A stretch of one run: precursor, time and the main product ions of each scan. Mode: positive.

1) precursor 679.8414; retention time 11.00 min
313.214:56 380.266:54 389.271:60 409.288:75 438.310:100 438.814:51 447.314:65 467.332:72 496.354:79 525.372:58

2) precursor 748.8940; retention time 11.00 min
380.264:27 409.289:38 417.281:27 475.323:33 525.875:24 701.510:100 701.848:86 702.181:78 702.512:54 745.207:26

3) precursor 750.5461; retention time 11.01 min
409.793:2 417.280:2 438.306:1 467.329:2 562.894:1 686.830:2 687.509:2 701.503:2 702.174:2 750.546:100

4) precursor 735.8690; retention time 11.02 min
117.097:2 380.265:2 395.269:2 569.399:2 686.833:6 687.168:7 687.503:8 687.841:4 688.172:2 735.871:100

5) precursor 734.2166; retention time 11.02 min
402.278:13 482.836:14 563.401:11 686.833:71 687.170:100 687.502:61 687.834:43 688.174:13 709.505:11 730.861:14

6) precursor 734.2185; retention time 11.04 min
409.288:12 419.282:12 424.290:18 453.317:12 482.335:16 686.835:92 687.169:100 687.503:71 687.839:23 688.166:11

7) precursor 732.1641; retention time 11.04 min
389.273:14 419.281:9 453.317:14 453.820:10 511.360:10 686.836:58 687.170:100 687.505:41 687.839:30 688.175:13

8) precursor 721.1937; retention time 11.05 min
351.243:4 371.254:4 447.308:4 621.453:4 701.508:9 701.846:15 702.177:5 702.520:8 718.757:6 721.196:100

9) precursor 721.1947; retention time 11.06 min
99.086:3 117.097:3 380.266:3 438.303:3 547.397:4 701.509:7 701.848:7 702.187:3 719.531:4 721.194:100

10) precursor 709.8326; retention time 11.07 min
686.835:70 687.168:100 687.500:71 687.839:29 688.170:15 705.838:7 706.185:13 706.507:17 706.854:13 707.192:10

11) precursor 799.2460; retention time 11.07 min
577.410:5 686.826:12 687.170:13 687.493:5 735.538:5 735.864:7 750.209:14 750.547:10 750.888:7 799.247:100

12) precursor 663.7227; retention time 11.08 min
158.974:13 382.252:9 393.271:10 477.325:6 483.332:6 525.391:10 540.383:6 551.359:6 661.493:6 663.722:100

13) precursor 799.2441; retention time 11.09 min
438.805:5 635.463:6 686.833:7 687.165:14 735.865:7 750.200:8 750.544:5 750.874:10 751.214:5 799.244:100

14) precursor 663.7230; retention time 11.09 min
255.065:8 315.211:7 352.923:7 366.245:9 447.307:8 460.323:10 468.331:9 554.414:9 619.086:7 663.724:100

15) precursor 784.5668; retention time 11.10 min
511.364:6 687.169:7 721.199:7 735.530:18 735.864:32 736.204:22 736.537:14 736.866:10 781.558:4 784.569:100

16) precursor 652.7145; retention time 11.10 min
323.203:7 377.240:7 387.269:8 461.814:9 497.347:8 511.366:11 532.568:7 562.391:10 649.212:8 652.715:100

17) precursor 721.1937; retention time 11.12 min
117.098:1 375.258:1 433.300:1 438.312:1 460.325:2 489.343:1 518.364:2 525.373:2 547.381:2 721.194:100

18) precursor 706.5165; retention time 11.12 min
186.138:3 389.273:2 554.401:3 563.400:3 621.445:3 686.835:17 687.168:15 687.504:10 687.834:3 706.516:100

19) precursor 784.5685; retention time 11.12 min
409.276:3 410.281:3 511.374:3 721.191:3 735.534:4 735.869:14 736.204:11 736.536:10 736.872:3 784.569:100

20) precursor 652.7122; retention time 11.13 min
133.093:9 166.109:7 302.176:7 381.762:7 388.252:7 391.263:8 475.321:7 605.407:7 626.847:7 652.715:100

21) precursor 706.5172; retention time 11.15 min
115.082:2 438.309:3 447.319:3 467.333:2 496.352:3 505.361:2 686.835:5 687.168:6 687.503:4 706.519:100

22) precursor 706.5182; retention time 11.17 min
117.097:2 409.287:3 438.307:2 447.316:3 554.401:2 563.395:2 679.493:2 686.833:2 687.166:3 706.519:100

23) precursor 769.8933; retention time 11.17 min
206.150:2 446.301:2 533.872:3 679.498:3 706.179:3 720.859:9 721.195:13 721.524:16 721.865:7 769.894:100

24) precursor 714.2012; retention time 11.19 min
389.270:68 402.779:78 431.801:56 447.316:68 460.321:100 467.325:57 496.351:90 711.000:66 711.251:58 711.501:70

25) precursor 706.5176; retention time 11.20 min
389.271:2 409.288:1 438.312:2 447.314:2 467.329:2 496.350:2 505.357:2 525.374:2 679.492:2 706.518:100

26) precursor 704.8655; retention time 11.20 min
380.264:98 389.271:78 409.286:100 438.307:83 447.316:64 467.332:58 467.833:58 505.359:64 525.375:59 679.493:60

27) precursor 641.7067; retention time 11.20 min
133.096:7 373.247:10 447.288:9 479.312:6 511.355:7 555.393:8 590.416:6 603.672:6 629.518:7 641.707:100

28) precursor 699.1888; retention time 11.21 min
380.264:77 389.270:65 409.286:70 438.308:75 438.811:74 447.315:88 467.334:100 496.353:80 525.377:71 554.404:64

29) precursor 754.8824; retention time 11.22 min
230.162:4 361.239:5 366.244:5 706.183:29 706.517:36 706.851:36 707.186:19 707.520:9 751.912:5 754.883:100

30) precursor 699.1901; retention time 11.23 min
175.141:50 351.244:51 389.270:58 409.286:92 438.310:50 438.813:59 447.314:79 467.331:100 496.354:85 496.858:48

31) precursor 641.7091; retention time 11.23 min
151.095:6 364.251:6 371.235:8 378.248:7 418.781:7 446.003:8 447.298:7 560.913:6 624.222:6 641.704:100

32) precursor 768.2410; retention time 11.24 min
117.096:19 389.271:18 417.279:26 447.308:19 562.392:22 720.862:100 721.192:95 721.529:69 721.867:39 722.195:20

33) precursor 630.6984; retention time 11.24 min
158.974:27 362.936:18 394.271:21 404.272:18 569.410:30 591.928:18 592.045:25 614.033:19 627.136:20 630.700:100

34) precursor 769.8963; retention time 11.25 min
405.262:2 409.295:2 706.178:3 706.515:2 720.859:3 721.197:7 721.525:5 721.865:3 722.196:3 769.895:100

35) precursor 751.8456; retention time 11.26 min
373.757:8 409.289:11 511.359:9 525.376:10 706.184:75 706.518:100 706.853:69 707.188:42 707.523:11 750.205:7

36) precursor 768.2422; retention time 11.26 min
475.337:24 496.854:26 504.844:23 563.401:23 706.512:26 720.863:69 721.196:100 721.531:68 721.862:38 765.226:20

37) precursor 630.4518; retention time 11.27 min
305.171:17 375.247:19 403.325:16 433.302:17 453.316:22 475.331:21 540.892:17 561.342:16 623.424:17 630.449:100

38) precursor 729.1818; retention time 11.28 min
686.830:7 689.225:5 706.184:97 706.521:100 706.854:79 707.189:35 707.515:14 707.858:7 725.532:10 726.197:10

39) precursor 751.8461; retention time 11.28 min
175.141:9 389.269:10 395.272:8 453.323:8 706.184:77 706.519:100 706.853:64 707.187:28 707.528:12 750.306:10

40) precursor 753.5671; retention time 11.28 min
186.134:8 389.267:8 409.290:9 424.796:9 496.348:11 706.184:100 706.518:86 706.851:59 707.183:28 707.519:10

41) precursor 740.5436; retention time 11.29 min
175.138:10 402.275:10 431.302:9 525.861:8 689.254:8 700.757:9 706.189:12 720.862:27 721.196:26 740.541:100

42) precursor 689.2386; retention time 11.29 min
108.091:13 117.097:13 175.143:14 233.189:10 313.215:11 563.398:14 686.839:61 687.174:100 687.500:66 689.238:53

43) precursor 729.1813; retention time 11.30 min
705.537:7 706.185:59 706.518:100 706.853:56 707.185:30 707.530:13 707.864:7 725.533:7 725.856:10 726.195:7

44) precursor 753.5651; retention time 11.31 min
395.273:12 424.293:16 482.334:10 598.427:10 706.184:87 706.517:100 706.849:65 707.189:32 707.522:13 750.208:12

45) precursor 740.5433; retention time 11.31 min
117.099:4 389.268:5 496.854:4 720.854:8 721.197:7 721.527:5 721.860:4 737.289:5 737.544:6 740.542:100

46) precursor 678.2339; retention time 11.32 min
373.252:9 390.253:11 425.287:17 460.329:10 512.356:13 569.918:13 599.426:10 613.447:12 641.960:11 678.234:100

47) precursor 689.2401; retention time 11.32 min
117.095:17 389.267:13 393.220:13 447.317:13 474.992:13 686.778:16 686.838:80 687.173:88 687.500:54 689.239:100

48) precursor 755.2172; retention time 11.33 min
395.270:2 424.289:1 482.334:2 706.181:7 706.517:9 706.850:8 707.185:3 707.521:3 707.860:2 755.217:100

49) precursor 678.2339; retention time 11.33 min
115.082:10 117.097:10 366.248:13 447.311:10 460.656:13 476.331:15 592.901:10 653.255:10 658.004:10 678.234:100

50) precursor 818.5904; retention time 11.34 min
292.313:12 706.189:22 706.520:21 706.852:16 740.881:9 754.890:10 769.566:24 769.902:17 795.591:9 818.594:100

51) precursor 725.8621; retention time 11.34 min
525.394:7 704.969:9 706.180:100 706.518:87 706.853:39 707.187:17 707.514:11 722.188:10 722.787:8 725.865:97

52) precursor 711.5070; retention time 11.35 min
409.781:20 447.315:19 460.325:18 678.764:19 706.849:19 707.515:100 707.850:99 708.209:30 708.514:27 708.669:20

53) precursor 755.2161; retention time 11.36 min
409.280:2 419.287:2 447.311:2 496.348:2 540.378:2 706.176:4 706.514:5 706.851:5 707.190:3 755.216:100

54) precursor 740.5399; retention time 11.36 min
402.279:2 438.313:3 460.323:3 467.329:3 496.352:2 518.367:2 563.405:2 720.853:4 721.179:3 740.539:100

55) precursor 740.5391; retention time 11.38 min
186.135:2 371.254:2 402.275:2 438.307:2 467.335:2 496.349:2 545.389:1 547.388:2 665.476:1 740.540:100

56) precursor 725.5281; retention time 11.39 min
409.281:5 438.309:5 447.309:5 679.486:6 706.180:14 706.515:17 706.851:17 707.186:6 722.510:5 725.528:100

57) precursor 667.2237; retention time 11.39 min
89.064:9 158.971:8 403.261:10 424.275:14 430.298:9 439.310:9 467.825:9 482.349:10 548.387:11 667.222:100

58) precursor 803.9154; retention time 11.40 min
359.734:5 439.298:5 460.314:5 706.179:7 737.544:5 754.872:10 755.215:14 755.546:9 756.215:6 803.917:100

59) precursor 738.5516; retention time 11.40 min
402.275:82 431.302:100 438.309:61 460.319:96 489.342:73 525.373:57 583.416:66 607.429:59 736.779:80 737.022:60

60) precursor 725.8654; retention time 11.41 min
389.268:3 409.290:4 438.305:4 447.312:3 467.331:3 496.352:2 706.183:4 706.511:6 706.852:5 725.866:100

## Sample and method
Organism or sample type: Mus musculus
MS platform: maXis
Sample: treatment: 6SL in drinking water; treatment stage: Post-treatment; time: day after treatment: d17; material: feces; method: C18 reverse phase, positive ESI LC-MS/MS
